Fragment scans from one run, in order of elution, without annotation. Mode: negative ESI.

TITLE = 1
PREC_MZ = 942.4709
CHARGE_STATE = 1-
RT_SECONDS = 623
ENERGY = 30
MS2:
112.986 / 104
274.932 / 22
279.233 / 1000
355.277 / 20
476.278 / 40
738.509 / 208
798.207 / 20
806.499 / 29

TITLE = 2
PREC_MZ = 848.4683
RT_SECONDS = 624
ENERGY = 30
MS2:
148.813 / 54
148.821 / 72
148.828 / 84
148.837 / 116
148.845 / 64
148.852 / 60
148.859 / 39
196.038 / 33
255.233 / 338
277.217 / 1000
279.233 / 94
372.442 / 32
452.281 / 51
712.492 / 225

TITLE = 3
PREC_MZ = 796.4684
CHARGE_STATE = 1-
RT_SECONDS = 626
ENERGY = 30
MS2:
140.012 / 28
160.122 / 30
264.311 / 28
277.217 / 131
279.233 / 1000
281.249 / 57
306.957 / 31
311.077 / 27
337.190 / 32
391.858 / 28
413.297 / 28
427.748 / 33
576.132 / 27
738.508 / 116

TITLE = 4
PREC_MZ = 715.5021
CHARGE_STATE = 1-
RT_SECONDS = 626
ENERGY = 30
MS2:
100.860 / 74
119.010 / 85
219.162 / 79
255.233 / 330
256.237 / 398
257.239 / 202
277.217 / 662
278.221 / 1000
279.223 / 709
280.225 / 168
295.824 / 84
445.868 / 82
545.543 / 84
713.859 / 82

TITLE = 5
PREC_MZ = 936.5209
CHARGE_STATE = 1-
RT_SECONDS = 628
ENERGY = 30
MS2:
112.985 / 1000
214.018 / 228
406.129 / 267
438.433 / 255
575.205 / 266
619.981 / 225
651.774 / 289
796.856 / 235

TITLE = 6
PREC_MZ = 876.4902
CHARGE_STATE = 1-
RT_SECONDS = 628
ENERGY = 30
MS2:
148.812 / 358
148.821 / 454
148.828 / 715
148.836 / 890
148.844 / 637
148.851 / 407
148.859 / 276
148.866 / 244
197.769 / 238
277.216 / 246
279.232 / 1000
280.236 / 707
329.249 / 301
740.513 / 314

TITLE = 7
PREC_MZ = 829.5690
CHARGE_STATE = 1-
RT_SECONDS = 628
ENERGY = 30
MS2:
168.043 / 31
279.233 / 743
280.236 / 1000
281.239 / 505
282.242 / 152
505.313 / 23
506.315 / 37
507.319 / 22
769.549 / 105

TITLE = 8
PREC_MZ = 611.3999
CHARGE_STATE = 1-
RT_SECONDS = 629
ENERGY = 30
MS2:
79.957 / 15
118.889 / 6
150.165 / 6
294.067 / 7
354.893 / 8
395.389 / 281
405.683 / 6
531.441 / 9
611.399 / 1000

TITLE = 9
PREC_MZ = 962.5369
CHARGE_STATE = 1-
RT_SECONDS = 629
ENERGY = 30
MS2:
112.985 / 1000
180.973 / 34
279.233 / 52
284.918 / 26
407.209 / 28
407.236 / 30
550.655 / 24
791.859 / 27

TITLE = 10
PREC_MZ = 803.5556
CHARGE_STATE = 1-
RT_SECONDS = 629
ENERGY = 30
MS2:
194.977 / 193
253.217 / 554
254.221 / 716
255.221 / 371
256.237 / 414
277.217 / 518
278.221 / 555
279.234 / 1000
280.236 / 960
281.240 / 454
282.241 / 242
399.271 / 213
587.934 / 194
743.537 / 411

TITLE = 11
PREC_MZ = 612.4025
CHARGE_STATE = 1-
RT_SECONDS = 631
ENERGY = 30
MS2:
101.129 / 19
211.873 / 18
278.287 / 19
335.909 / 21
348.835 / 19
355.755 / 23
395.389 / 93
396.393 / 191
525.610 / 19
598.494 / 26
612.402 / 1000

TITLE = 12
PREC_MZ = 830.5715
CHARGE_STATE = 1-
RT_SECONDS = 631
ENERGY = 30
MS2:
122.914 / 29
168.043 / 31
279.233 / 703
280.236 / 1000
281.239 / 646
282.242 / 276
283.246 / 50
284.348 / 32
321.749 / 32
357.214 / 38
362.885 / 30
494.555 / 38
506.318 / 35
770.558 / 97

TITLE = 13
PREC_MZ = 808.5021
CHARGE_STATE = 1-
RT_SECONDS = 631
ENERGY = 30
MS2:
121.085 / 62
273.015 / 81
277.217 / 165
278.220 / 185
279.233 / 976
280.236 / 1000
281.238 / 330
282.252 / 132
283.264 / 182
419.257 / 72
473.880 / 65
740.513 / 134

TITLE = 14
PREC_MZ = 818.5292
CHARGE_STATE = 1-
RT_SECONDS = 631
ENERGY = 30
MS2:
224.070 / 20
279.233 / 1000
280.236 / 165
281.239 / 52
504.309 / 27

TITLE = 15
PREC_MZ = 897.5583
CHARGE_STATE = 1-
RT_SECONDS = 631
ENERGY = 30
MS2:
102.056 / 141
112.986 / 1000
114.990 / 244
148.832 / 830
148.849 / 376
153.075 / 159
248.314 / 166
444.825 / 154

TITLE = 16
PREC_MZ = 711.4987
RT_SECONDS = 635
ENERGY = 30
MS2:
110.985 / 28
167.011 / 32
279.233 / 1000
281.249 / 798
449.267 / 37

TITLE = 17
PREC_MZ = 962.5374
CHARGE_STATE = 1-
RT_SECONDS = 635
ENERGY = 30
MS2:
112.985 / 1000
180.973 / 37
279.233 / 67
440.032 / 21
592.083 / 23

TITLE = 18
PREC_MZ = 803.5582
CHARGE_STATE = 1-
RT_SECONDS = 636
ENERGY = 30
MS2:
132.161 / 205
253.216 / 249
254.221 / 335
256.237 / 277
277.218 / 642
278.221 / 1000
279.235 / 381
280.237 / 505
444.778 / 267
468.541 / 222
526.018 / 235
548.677 / 228
685.466 / 245
696.491 / 274

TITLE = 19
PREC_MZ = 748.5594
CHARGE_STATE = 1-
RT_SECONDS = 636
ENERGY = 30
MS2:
78.959 / 65
168.043 / 136
169.047 / 58
235.207 / 49
255.234 / 146
256.237 / 92
277.217 / 279
281.248 / 250
282.253 / 136
409.681 / 58
409.709 / 57
686.535 / 135
687.538 / 110
688.538 / 1000

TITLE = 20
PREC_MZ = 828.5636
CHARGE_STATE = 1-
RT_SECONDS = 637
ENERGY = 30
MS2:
168.043 / 33
224.069 / 21
277.218 / 31
278.221 / 35
279.233 / 1000
280.236 / 973
281.239 / 344
282.252 / 38
505.313 / 35
506.316 / 30
768.546 / 100

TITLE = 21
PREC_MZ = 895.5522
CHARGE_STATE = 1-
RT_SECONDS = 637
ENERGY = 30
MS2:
112.985 / 1000
113.989 / 45
279.233 / 36
280.236 / 28

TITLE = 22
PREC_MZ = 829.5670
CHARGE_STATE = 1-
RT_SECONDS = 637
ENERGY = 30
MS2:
168.043 / 37
277.218 / 26
278.221 / 40
279.233 / 753
280.236 / 1000
281.239 / 535
282.241 / 121
283.255 / 22
505.313 / 32
506.316 / 40
507.318 / 27
769.549 / 106

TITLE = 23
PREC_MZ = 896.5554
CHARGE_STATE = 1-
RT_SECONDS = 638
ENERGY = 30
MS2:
112.985 / 1000
113.989 / 48
114.990 / 64
121.879 / 25
270.769 / 27
279.233 / 63
280.237 / 28
352.223 / 30
369.774 / 25
456.392 / 24
470.656 / 26
472.208 / 25
475.220 / 24
772.391 / 24

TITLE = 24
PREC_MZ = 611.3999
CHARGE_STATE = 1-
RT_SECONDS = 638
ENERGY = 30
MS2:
77.008 / 10
79.957 / 17
103.001 / 10
128.958 / 9
169.955 / 12
174.994 / 10
318.375 / 11
319.331 / 11
392.901 / 11
393.870 / 11
395.389 / 243
473.490 / 11
611.399 / 1000

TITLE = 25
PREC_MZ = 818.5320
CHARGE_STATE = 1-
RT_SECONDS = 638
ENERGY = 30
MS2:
168.042 / 23
277.218 / 24
279.233 / 1000
280.236 / 158
281.238 / 33
504.310 / 34
766.543 / 50

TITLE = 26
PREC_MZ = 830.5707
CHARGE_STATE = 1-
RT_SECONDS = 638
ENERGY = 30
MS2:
241.993 / 42
271.785 / 38
279.233 / 706
280.236 / 1000
281.238 / 663
282.241 / 270
283.245 / 57
297.179 / 37
770.552 / 85

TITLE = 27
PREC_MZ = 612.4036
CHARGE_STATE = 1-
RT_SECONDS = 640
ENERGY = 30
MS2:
91.071 / 31
96.913 / 35
259.113 / 34
395.390 / 77
396.393 / 160
414.021 / 39
583.043 / 35
612.402 / 1000

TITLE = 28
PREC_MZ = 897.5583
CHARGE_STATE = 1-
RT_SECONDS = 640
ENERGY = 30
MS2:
112.985 / 1000
123.092 / 125
148.814 / 251
148.823 / 343
148.832 / 741
148.842 / 300
148.851 / 273
148.861 / 130
148.887 / 143
260.859 / 137
279.234 / 221
450.822 / 166
489.207 / 158
640.453 / 170

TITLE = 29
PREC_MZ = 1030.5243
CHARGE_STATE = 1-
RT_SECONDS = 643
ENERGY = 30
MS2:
83.872 / 42
95.113 / 50
112.985 / 1000
147.036 / 46
180.973 / 76
308.795 / 42
315.253 / 55
335.103 / 42
733.382 / 48
741.860 / 44
808.849 / 55
868.060 / 45
873.241 / 49
944.961 / 42

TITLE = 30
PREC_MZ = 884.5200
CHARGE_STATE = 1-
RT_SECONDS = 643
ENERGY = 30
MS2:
102.957 / 1000
146.020 / 101
279.233 / 250
281.248 / 100
282.253 / 99
406.363 / 115
475.848 / 114
567.014 / 100
597.295 / 98

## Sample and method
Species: Helicoverpa armigera
Acquired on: Thermo Fusion Tribrid Orbitrap
Study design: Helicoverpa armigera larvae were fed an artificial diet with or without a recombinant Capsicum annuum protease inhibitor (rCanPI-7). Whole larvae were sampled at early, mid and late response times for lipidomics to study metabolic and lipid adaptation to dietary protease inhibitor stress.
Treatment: artificial diet (control)
Material: whole larvae
Medium: artificial diet
Time: late response (48 h)
Method: negative mode
Data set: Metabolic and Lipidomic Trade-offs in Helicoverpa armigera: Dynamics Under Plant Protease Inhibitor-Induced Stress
